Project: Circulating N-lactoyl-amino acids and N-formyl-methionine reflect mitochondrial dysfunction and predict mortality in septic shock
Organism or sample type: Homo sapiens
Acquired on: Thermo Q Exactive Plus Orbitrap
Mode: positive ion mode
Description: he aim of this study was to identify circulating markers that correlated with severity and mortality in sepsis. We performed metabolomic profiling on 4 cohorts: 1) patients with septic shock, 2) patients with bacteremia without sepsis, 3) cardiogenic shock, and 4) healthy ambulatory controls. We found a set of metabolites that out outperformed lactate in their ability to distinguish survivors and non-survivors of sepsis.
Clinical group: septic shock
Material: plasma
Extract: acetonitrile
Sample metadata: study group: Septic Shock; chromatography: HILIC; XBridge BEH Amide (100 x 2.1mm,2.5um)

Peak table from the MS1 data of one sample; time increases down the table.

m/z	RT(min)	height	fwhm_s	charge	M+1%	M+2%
168.946	10.69	4.9e4	208	-	-	-
236.899	10.79	6.2e4	209	-	-	-
261.088	10.79	3.3e4	44	-	-	-
147.113	10.86	6.1e5	34	-	-	-
242.908	10.90	8.0e4	190	-	-	-
124.938	10.90	3.9e4	260	-	-	-
240.990	11.12	4.9e4	195	-	-	-
87.046	11.16	3.4e4	29	-	-	-
142.948	11.25	7.8e5	5	-	-	-
114.066	11.25	1.8e5	5	-	-	-
340.884	11.27	7.3e4	176	-	-	-
240.925	11.27	3.8e4	182	-	-	-
114.066	11.40	1.8e5	10	-	-	-
154.061	11.40	4.0e4	252	-	-	-
87.046	11.40	3.0e4	9	-	-	-
175.119	11.45	5.5e5	63	-	-	-
322.873	11.47	3.1e4	175	-	-	-
142.948	11.55	8.1e5	27	-	-	-
300.892	11.55	1.3e5	206	-	-	-
246.933	11.55	3.0e4	164	-	-	-
87.046	11.60	3.0e4	20	-	-	-
142.948	11.77	6.9e5	20	-	-	-
298.903	11.86	6.2e4	260	-	-	-
114.066	11.92	1.9e5	8	-	-	-
116.071	11.95	5.0e5	51	-	-	-
128.954	11.95	4.6e5	39	-	-	-
114.091	11.95	4.0e5	31	-	-	-
87.046	12.16	3.2e4	31	-	-	-
142.948	12.27	6.2e5	7	-	-	-
114.066	12.32	1.7e5	18	-	-	-
188.176	12.32	7.3e4	59	-	-	-
74.097	12.40	4.7e5	29	-	-	-
114.092	12.40	3.8e5	10	-	-	-
215.016	12.64	3.5e5	169	-	-	-
276.921	12.64	7.6e4	235	-	-	-
156.077	12.75	3.7e5	98	-	-	-
230.990	12.82	4.9e4	149	-	-	-
116.071	12.84	3.7e5	109	-	-	-
114.066	12.86	1.7e5	76	-	-	-
135.081	12.91	2.1e5	165	-	-	-
